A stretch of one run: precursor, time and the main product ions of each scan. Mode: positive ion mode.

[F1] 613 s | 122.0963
(56.9650,44)
(61.0075,99)
(70.0126,100)
(70.9804,1)
(77.0203,3)
(79.0178,39)
(79.0540,2)
(81.0696,5)
(86.0255,2)
(88.0232,1)
(95.0492,4)
(122.0963,58)

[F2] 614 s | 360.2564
(69.0332,3)
(75.0260,63)
(109.1013,4)
(117.0727,7)
(118.0322,6)
(163.0754,7)
(182.1905,6)
(213.0542,5)
(229.0858,7)
(230.0809,80)
(231.0649,100)
(247.2469,4)
(256.2094,6)
(266.1729,4)

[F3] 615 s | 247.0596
(97.9540,3)
(102.9121,4)
(160.9886,5)
(205.0162,6)
(207.0157,4)
(232.0359,27)
(247.0598,100)

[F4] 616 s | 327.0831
(63.9810,5)
(70.0863,6)
(75.0260,100)
(93.0363,6)
(98.9842,97)
(117.0726,12)
(231.0652,10)
(233.0350,8)
(250.1385,7)
(281.0251,8)
(286.2191,32)
(327.0790,41)

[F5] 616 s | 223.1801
(67.0542,6)
(73.0647,5)
(95.0490,13)
(97.9686,12)
(113.9635,22)
(129.1385,14)
(137.9640,14)
(140.9612,6)
(141.9583,27)
(149.0231,100)
(150.0264,7)
(159.9458,3)
(177.0545,6)
(182.9617,5)

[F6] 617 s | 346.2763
(75.0260,100)
(89.0414,4)
(93.0365,8)
(117.0728,15)
(193.1222,4)
(211.1329,7)
(230.2104,4)
(231.0654,4)
(232.0682,8)
(242.2291,4)
(286.2192,62)
(287.2219,6)
(293.2112,4)
(304.2299,26)

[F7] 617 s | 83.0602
(56.0495,16)
(62.9846,2)
(68.1023,2)
(83.0603,100)

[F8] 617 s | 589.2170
(69.0334,3)
(91.0539,5)
(125.0232,100)
(141.0545,3)
(163.0624,14)
(178.0494,4)
(229.0851,36)
(230.0809,56)
(231.0641,2)
(242.1181,2)
(254.1174,23)
(270.1118,37)
(298.1069,27)
(458.1601,5)

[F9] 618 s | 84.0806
(56.0496,87)
(59.0267,32)
(63.0246,34)
(84.0806,100)

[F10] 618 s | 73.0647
(53.4519,15)
(64.6842,14)
(73.0645,100)

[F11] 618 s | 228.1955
(67.0542,39)
(69.0697,19)
(81.0696,47)
(83.0851,33)
(93.0697,23)
(95.0854,100)
(101.9643,45)
(109.1011,71)
(133.1012,32)
(145.9295,26)
(145.9538,23)
(147.1165,23)
(163.9398,27)
(175.1479,65)

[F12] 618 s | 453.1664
(91.0539,6)
(162.0546,51)
(178.1240,6)
(204.0653,100)
(206.0444,13)
(231.0651,7)
(261.9492,6)
(278.1162,9)
(322.1071,60)
(379.2587,7)

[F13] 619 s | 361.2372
(75.0260,100)
(81.0698,39)
(95.0855,45)
(107.0858,8)
(109.1009,32)
(119.0852,11)
(121.1013,22)
(123.1169,8)
(135.1167,24)
(137.1327,23)
(149.1325,9)
(191.1793,58)
(230.0816,10)
(231.0654,11)

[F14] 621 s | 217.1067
(55.0544,6)
(69.0698,8)
(83.0491,23)
(83.0853,5)
(97.1012,4)
(101.0597,10)
(107.0852,9)
(111.0439,54)
(121.1008,4)
(125.0961,12)
(155.0701,100)
(163.1481,5)
(173.0807,73)
(217.1057,74)

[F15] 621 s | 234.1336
(57.0700,7)
(83.0488,3)
(100.1119,3)
(101.0596,6)
(111.0439,28)
(155.0699,40)
(171.1377,13)
(173.0805,61)
(199.0962,7)
(217.1068,100)
(218.1101,5)

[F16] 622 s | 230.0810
(75.0263,14)
(81.0697,15)
(95.0855,16)
(109.1014,24)
(119.0843,16)
(147.9518,25)
(185.0596,19)
(195.1387,17)
(213.9581,19)
(230.0818,100)

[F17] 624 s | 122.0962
(56.9650,42)
(61.0075,67)
(65.0760,2)
(70.0126,82)
(77.0203,4)
(79.0178,28)
(79.0538,2)
(80.0043,2)
(81.0698,3)
(86.0254,3)
(88.0227,2)
(95.0488,2)
(106.0718,2)
(122.0964,100)

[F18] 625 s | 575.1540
(108.0996,4)
(143.1083,4)
(149.0236,5)
(203.1116,4)
(272.0639,3)
(273.0756,20)
(285.0755,100)
(389.9427,5)
(441.8891,4)
(491.1330,18)
(502.0892,8)
(517.1105,26)
(518.1219,5)
(575.1491,4)

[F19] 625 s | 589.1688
(69.0332,8)
(91.0538,7)
(125.0232,100)
(163.0623,14)
(178.0499,4)
(201.0911,3)
(229.0854,44)
(230.0807,51)
(231.0654,7)
(254.1173,26)
(270.1121,39)
(271.1137,3)
(298.1069,24)
(458.1596,8)

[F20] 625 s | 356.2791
(75.0259,4)
(83.0376,3)
(118.0776,19)
(133.1012,3)
(135.0802,4)
(159.0805,3)
(161.0958,100)
(162.0998,3)
(175.1118,9)
(176.1191,30)
(177.0907,41)
(249.1845,81)
(250.1882,9)
(324.6965,3)

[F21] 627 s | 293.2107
(81.0696,3)
(105.0182,3)
(109.1014,3)
(110.0331,3)
(115.0389,25)
(129.0181,18)
(139.0030,3)
(157.0493,100)
(171.1377,82)

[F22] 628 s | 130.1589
(68.9934,4)
(72.9371,5)
(75.0260,2)
(77.9987,13)
(82.9964,3)
(85.0064,2)
(87.0039,10)
(89.0596,5)
(111.9683,5)
(112.9666,14)
(113.9636,100)
(114.9653,3)
(127.9791,8)
(130.1588,5)

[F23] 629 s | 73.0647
(53.4082,11)
(58.2480,11)
(73.0646,100)

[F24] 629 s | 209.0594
(59.0491,17)
(73.0647,4)
(84.9596,68)
(95.0852,4)
(117.9594,13)
(121.1007,4)
(125.9860,7)
(135.1170,4)
(151.0963,4)
(153.1277,6)
(168.0778,42)
(193.8745,3)
(194.0945,5)
(209.0595,100)

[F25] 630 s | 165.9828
(59.0492,30)
(73.0648,100)
(81.0698,6)
(84.9372,7)
(84.9597,44)
(91.0892,7)
(93.0698,7)
(95.0852,8)
(107.0857,7)
(111.0203,14)
(124.9563,81)
(125.9643,12)
(142.9667,86)
(147.1198,6)

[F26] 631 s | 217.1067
(65.0678,4)
(69.0697,7)
(83.0490,28)
(83.0851,4)
(101.0594,8)
(111.0439,54)
(111.1165,4)
(133.9274,4)
(135.9260,5)
(155.0700,100)
(163.1469,5)
(173.0807,81)
(199.0963,4)
(217.1058,89)

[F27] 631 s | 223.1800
(67.0542,10)
(72.9370,8)
(95.0491,17)
(96.9718,7)
(97.9686,36)
(113.9635,78)
(129.1384,24)
(137.9640,23)
(140.9615,12)
(141.9584,91)
(149.0231,100)
(159.9458,9)
(177.0544,8)
(182.9614,10)

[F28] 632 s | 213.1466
(81.0699,3)
(88.0754,2)
(89.0593,3)
(94.0649,8)
(95.0855,3)
(102.0910,3)
(121.1012,3)
(130.9324,3)
(131.9296,32)
(135.1165,3)
(171.0988,3)
(172.1693,100)
(173.1729,3)
(213.1448,14)

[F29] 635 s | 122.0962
(54.9687,1)
(56.9650,16)
(61.0074,33)
(70.0126,43)
(79.0178,21)
(81.0697,2)
(88.0230,1)
(95.0491,3)
(105.0336,1)
(122.0962,100)

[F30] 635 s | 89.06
(70.0650,95)
(72.0441,100)
(72.0807,53)

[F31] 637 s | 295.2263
(67.0542,8)
(81.0698,6)
(93.0700,6)
(95.0853,8)
(105.0697,6)
(109.1009,6)
(115.0388,25)
(129.0181,23)
(149.0237,8)
(157.0493,100)
(158.0534,18)
(171.1377,44)
(172.1411,8)
(277.2155,8)

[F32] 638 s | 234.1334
(83.0489,5)
(100.1122,6)
(101.0596,7)
(107.9134,3)
(111.0438,25)
(120.1105,3)
(155.0699,41)
(173.0808,68)
(189.0200,5)
(199.0967,6)
(217.1062,100)

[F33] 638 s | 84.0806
(53.0022,41)
(56.0495,74)
(66.0321,33)
(71.9872,39)
(84.0806,100)

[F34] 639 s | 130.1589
(68.9934,4)
(72.9370,5)
(75.0259,2)
(77.9986,13)
(82.9964,3)
(84.0806,2)
(87.0039,9)
(89.0595,4)
(111.9682,5)
(112.9665,15)
(113.9635,100)
(114.9660,3)
(127.9791,9)
(130.1588,5)

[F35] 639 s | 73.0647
(51.2639,16)
(53.4089,16)
(62.5889,17)
(64.4057,16)
(73.0646,100)

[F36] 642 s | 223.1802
(67.0543,14)
(95.0490,24)
(97.9686,26)
(113.9636,49)
(129.1384,32)
(137.9640,22)
(138.9714,7)
(140.9614,10)
(141.9584,60)
(149.0231,100)
(150.0263,7)
(159.9455,6)
(177.0546,8)
(182.9612,10)

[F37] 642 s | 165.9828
(59.0494,44)
(69.9535,4)
(73.0647,100)
(83.9298,10)
(84.9595,32)
(85.9447,8)
(95.0858,5)
(111.0202,21)
(124.9563,64)
(125.9639,20)
(142.9668,76)
(143.9669,8)

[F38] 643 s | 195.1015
(71.9402,4)
(72.9370,13)
(89.0596,4)
(95.0490,6)
(111.9683,2)
(112.9666,14)
(113.9636,100)
(127.9791,6)
(131.9735,1)
(135.0440,1)
(149.0599,2)
(154.0497,1)
(163.0755,3)
(167.0703,10)

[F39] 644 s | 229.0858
(57.0700,1)
(95.0847,1)
(101.9647,1)
(119.9747,1)
(145.9540,1)
(157.0647,1)
(160.8158,1)
(173.0983,1)
(185.0598,1)
(211.0757,1)
(213.0559,1)
(214.0623,1)
(220.1313,1)
(229.0859,100)

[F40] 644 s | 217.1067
(55.0545,4)
(69.0698,13)
(83.0489,19)
(89.0594,4)
(95.0856,3)
(101.0595,9)
(111.0439,59)
(135.9263,4)
(155.0700,100)
(156.0737,4)
(173.0806,95)
(174.0842,3)
(199.0961,8)
(217.1058,78)

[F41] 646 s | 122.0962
(56.9650,10)
(61.0074,18)
(62.9291,2)
(67.0539,1)
(70.0126,30)
(79.0178,14)
(79.0541,2)
(80.0777,1)
(81.0698,2)
(86.0256,1)
(88.0227,2)
(95.0494,2)
(103.9552,1)
(122.0963,100)

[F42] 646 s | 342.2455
(75.0260,100)
(80.0479,4)
(81.8722,4)
(90.1248,5)
(105.0336,18)
(109.1005,5)
(117.0731,7)
(136.8590,5)
(163.0756,9)
(187.8079,6)
(301.1411,47)

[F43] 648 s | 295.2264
(57.0699,4)
(63.0616,4)
(81.0698,5)
(115.0387,30)
(129.0182,25)
(139.0019,4)
(149.0235,5)
(151.1756,4)
(157.0493,100)
(158.0532,16)
(171.1381,27)
(207.0796,39)
(235.0751,43)
(236.0789,7)

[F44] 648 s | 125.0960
(60.9703,22)
(80.1057,22)
(111.0205,100)
(125.0969,31)

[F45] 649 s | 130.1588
(68.9935,3)
(72.9370,6)
(75.0260,2)
(77.9987,14)
(82.9965,3)
(84.0807,4)
(87.0040,9)
(89.0596,6)
(111.9683,5)
(112.9666,19)
(113.9636,100)
(114.9664,2)
(127.9792,8)
(130.1589,6)

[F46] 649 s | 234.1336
(80.0683,4)
(80.0729,3)
(83.0490,8)
(100.1120,8)
(101.0596,6)
(111.0437,19)
(155.0698,46)
(173.0808,59)
(189.0195,7)
(199.0967,7)
(207.0807,31)
(207.0991,5)
(217.1065,100)
(218.1098,7)

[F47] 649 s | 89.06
(70.0649,100)
(72.0441,76)
(72.0806,32)

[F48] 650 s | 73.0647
(58.5949,13)
(64.1246,16)
(73.0646,100)

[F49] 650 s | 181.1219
(56.9422,7)
(72.9370,11)
(95.0852,5)
(96.9715,5)
(97.9687,27)
(98.9840,12)
(100.9567,9)
(105.0333,4)
(113.9635,100)
(118.9671,5)
(127.9790,4)
(140.9614,4)
(141.9584,28)
(141.9831,6)

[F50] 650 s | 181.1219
(56.9423,6)
(72.9370,10)
(81.0698,2)
(97.9686,26)
(98.9839,12)
(100.9565,11)
(105.0332,4)
(113.9635,100)
(114.9652,2)
(118.9670,2)
(127.0157,2)
(127.9793,6)
(141.9584,30)
(141.9831,5)

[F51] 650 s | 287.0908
(243.0633,1)
(272.0672,12)
(273.0699,1)
(284.7425,1)
(287.0905,100)

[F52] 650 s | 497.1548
(114.0549,17)
(161.0597,32)
(162.0549,17)
(188.0339,77)
(206.0445,40)
(230.0457,27)
(230.0810,19)
(231.0654,16)
(236.1492,34)
(248.0543,48)
(250.0347,9)
(304.0955,19)
(348.0854,100)
(366.0956,30)

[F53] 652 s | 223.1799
(67.0543,19)
(95.0490,31)
(96.9719,8)
(97.9687,27)
(113.9635,56)
(129.1385,42)
(137.9640,33)
(138.9721,7)
(140.9613,13)
(141.9584,61)
(149.0232,100)
(150.0262,8)
(159.9455,11)
(182.9615,16)

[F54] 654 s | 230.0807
(91.8829,18)
(99.0075,100)
(125.1593,19)
(136.8790,24)
(157.0640,23)
(185.0600,37)
(213.0552,35)

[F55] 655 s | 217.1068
(55.0545,4)
(69.0698,6)
(83.0490,26)
(101.0595,7)
(111.0438,51)
(135.9265,4)
(155.0700,100)
(173.0808,84)
(191.2013,3)
(199.0956,6)
(200.9557,4)
(217.1057,94)

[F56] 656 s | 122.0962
(56.9648,3)
(61.0075,11)
(70.0126,12)
(79.0177,2)
(79.0541,1)
(81.0695,2)
(95.0491,2)
(122.0963,100)

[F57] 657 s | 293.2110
(52.0510,4)
(57.0700,5)
(77.9721,4)
(115.0388,21)
(129.0181,10)
(157.0494,100)
(162.8087,5)
(171.1373,11)
(221.1173,27)

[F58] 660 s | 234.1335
(51.9747,4)
(101.0597,6)
(111.0439,22)
(120.0518,4)
(155.0696,37)
(173.0809,71)
(199.0980,6)
(217.1067,100)

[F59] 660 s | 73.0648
(51.3365,12)
(58.8516,12)
(64.4903,13)
(73.0645,100)

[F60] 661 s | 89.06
(61.0284,16)
(70.0651,79)
(72.0443,100)
(72.0806,24)

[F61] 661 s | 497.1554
(75.0262,11)
(114.0550,16)
(161.0596,35)
(162.0542,20)
(188.0342,68)
(206.0448,30)
(230.0443,25)
(231.0655,7)
(248.0547,37)
(250.0348,13)
(304.0977,23)
(322.1047,10)
(348.0860,100)
(366.0970,39)

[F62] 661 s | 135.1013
(73.0647,100)
(74.0680,4)
(89.0595,23)
(117.0905,2)

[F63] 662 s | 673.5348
(75.0260,100)
(89.0414,2)
(93.0364,9)
(107.1438,2)
(117.0728,34)
(169.9308,2)
(209.9061,2)
(286.2189,16)
(304.2294,13)
(328.2677,11)
(460.3966,2)

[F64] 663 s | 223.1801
(67.0542,13)
(95.0491,24)
(97.9687,11)
(113.9636,22)
(129.1386,34)
(137.9641,28)
(138.9718,7)
(140.9614,9)
(141.9585,24)
(149.0233,100)
(150.0268,7)
(159.9460,9)
(177.0538,7)
(182.9614,11)

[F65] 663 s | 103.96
(60.0443,60)
(60.0808,100)
(78.9362,45)

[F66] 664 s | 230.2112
(76.0196,50)
(103.9620,50)
(129.9916,49)
(147.9524,69)
(185.0602,100)
(212.1195,58)

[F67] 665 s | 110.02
(68.9934,13)
(69.0699,21)
(72.9368,80)
(77.9987,100)
(78.9988,30)
(80.0336,12)
(80.1069,12)
(87.0038,75)
(88.0040,75)

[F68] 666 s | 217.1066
(55.0543,4)
(69.0698,5)
(83.0491,31)
(94.8740,4)
(101.0596,7)
(111.0440,52)
(111.1168,5)
(135.9265,4)
(155.0702,97)
(156.0736,4)
(173.0809,86)
(174.0845,4)
(199.0963,7)
(217.1060,100)

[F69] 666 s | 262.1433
(57.0700,4)
(57.8883,2)
(75.0260,47)
(80.0302,2)
(82.9071,2)
(89.0409,3)
(113.9635,2)
(161.0960,18)
(191.0343,3)
(221.1173,12)
(238.7558,2)
(249.8410,2)
(258.1517,10)
(262.1435,100)

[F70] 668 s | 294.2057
(57.0699,5)
(111.0076,2)
(115.0390,22)
(129.0181,13)
(135.0800,2)
(153.8044,2)
(157.0495,100)
(158.0524,3)
(161.0961,25)
(171.1378,16)
(175.1116,3)
(190.9303,2)
(203.1063,4)
(221.1172,17)

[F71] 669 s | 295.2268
(57.0700,3)
(81.0699,5)
(95.0855,5)
(111.0072,5)
(115.0387,30)
(129.0180,27)
(149.0237,5)
(149.1326,4)
(157.0497,100)
(158.0527,17)
(161.0959,28)
(162.0997,5)
(171.1380,20)
(221.1178,8)

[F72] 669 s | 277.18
(111.0075,3)
(115.0389,16)
(129.0181,12)
(133.0491,4)
(139.0021,3)
(157.0494,54)
(158.0528,3)
(171.1375,5)
(179.1065,4)
(183.1167,3)
(221.1176,4)
(235.1691,100)
(236.1720,8)
(277.1795,85)

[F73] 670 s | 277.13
(57.0698,2)
(111.0077,2)
(115.0388,17)
(129.0180,12)
(133.0489,4)
(139.0022,2)
(157.0494,59)
(161.0958,2)
(171.1377,7)
(179.1053,2)
(230.2097,2)
(235.1690,100)
(236.0526,2)
(236.1725,5)

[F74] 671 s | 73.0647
(50.0368,11)
(55.7506,12)
(56.1553,14)
(58.5132,13)
(67.5750,13)
(73.0646,100)

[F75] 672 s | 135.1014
(73.0647,100)
(74.0680,4)
(89.0596,21)
(117.0910,1)

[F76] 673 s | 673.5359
(75.0259,100)
(76.0255,2)
(79.8919,1)
(89.0416,2)
(93.0366,5)
(112.9488,1)
(117.0727,32)
(119.8972,1)
(286.2198,18)
(304.2294,10)
(328.2646,12)
(360.2384,2)
(439.8144,1)
(471.9067,2)

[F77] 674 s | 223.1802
(67.0543,18)
(95.0491,25)
(97.9683,9)
(113.9636,17)
(129.1385,40)
(137.9641,30)
(138.9719,8)
(140.9616,9)
(141.9586,17)
(149.0232,100)
(156.9823,8)
(159.9456,12)
(177.0544,7)
(182.9614,12)

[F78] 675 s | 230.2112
(62.0236,25)
(78.9399,25)
(109.1488,28)
(120.8906,27)
(185.0595,100)
(213.0543,32)
(219.9900,59)

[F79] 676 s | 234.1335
(50.0395,4)
(72.0634,5)
(79.9691,4)
(80.1074,5)
(95.0991,5)
(100.1120,5)
(101.0592,6)
(102.8521,5)
(111.0441,30)
(155.0702,50)
(173.0805,59)
(179.1059,6)
(217.1068,100)

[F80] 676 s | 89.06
(51.9899,38)
(70.0651,100)
(72.0444,91)

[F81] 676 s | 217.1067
(55.0543,5)
(59.9955,3)
(69.0699,5)
(76.9986,4)
(83.0489,18)
(101.0597,8)
(111.0439,48)
(135.9266,9)
(155.0702,92)
(173.0807,68)
(189.9461,4)
(217.1056,100)

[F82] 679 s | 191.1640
(57.0700,5)
(59.0212,1)
(59.0494,40)
(73.0647,2)
(81.9182,2)
(105.9537,2)
(108.9042,3)
(117.0366,2)
(121.0279,2)
(149.0232,100)
(149.9309,7)
(150.0267,50)
(151.0283,3)

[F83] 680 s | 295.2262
(81.0695,10)
(95.0489,5)
(115.0387,39)
(129.0181,11)
(133.1015,11)
(149.0230,100)
(157.0491,96)
(158.0533,8)
(171.1379,13)

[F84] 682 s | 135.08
(73.0647,100)
(74.0680,4)
(89.0596,23)
(117.0909,3)

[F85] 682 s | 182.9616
(69.0448,31)
(69.0698,2)
(75.0261,33)
(83.0856,2)
(93.0366,2)
(98.9611,3)
(99.9689,9)
(103.9554,6)
(114.9561,2)
(117.9796,3)
(143.0635,58)
(167.0998,100)
(168.1025,2)
(169.0790,9)

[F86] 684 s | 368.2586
(80.0674,5)
(136.9200,7)
(147.1170,10)
(186.2215,12)
(205.9405,8)
(232.2780,6)
(293.0676,9)
(327.0786,36)
(368.2576,100)

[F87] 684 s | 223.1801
(67.0543,24)
(95.0489,39)
(113.9635,16)
(129.1384,58)
(137.9638,33)
(138.9716,9)
(141.9583,19)
(149.0230,100)
(150.0267,9)
(155.9745,8)
(156.9822,8)
(159.9449,11)
(177.0545,9)
(182.9614,16)

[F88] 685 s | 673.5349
(75.0260,100)
(76.0254,2)
(89.0416,1)
(93.0363,6)
(117.0727,32)
(209.9082,1)
(286.2187,16)
(287.2228,2)
(304.2303,12)
(328.2645,8)
(360.2342,1)

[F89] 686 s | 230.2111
(75.0257,42)
(85.9071,50)
(111.0698,52)
(114.0305,48)
(118.0562,51)
(136.8386,62)
(157.1421,59)
(182.0868,63)
(185.0593,100)
(219.7615,57)

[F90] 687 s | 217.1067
(55.0544,5)
(58.8983,3)
(63.0439,4)
(83.0488,20)
(99.0438,4)
(104.9856,4)
(111.0438,33)
(136.8186,5)
(155.0700,78)
(156.0734,6)
(173.0808,60)
(217.1050,100)

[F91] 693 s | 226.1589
(57.0697,1)
(98.9610,5)
(99.9689,23)
(105.0335,1)
(114.9557,7)
(115.9635,5)
(117.9793,10)
(127.9751,1)
(139.9875,6)
(143.9586,13)
(161.9689,1)
(186.2214,21)
(210.1285,1)
(226.1585,100)

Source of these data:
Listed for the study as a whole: Bacteria, Fungi
Acquired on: Q Exactive Plus
Study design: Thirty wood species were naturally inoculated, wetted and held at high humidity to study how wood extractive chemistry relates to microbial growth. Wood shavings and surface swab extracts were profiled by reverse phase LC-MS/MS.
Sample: extract: ethanol swab extract; method: reverse phase LC-MS/MS, Q Exactive Plus; material: surface swab extract (ethanol) of wetted wood coupon
Study: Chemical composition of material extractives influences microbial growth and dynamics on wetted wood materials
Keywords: metabolomics, built environment, wood
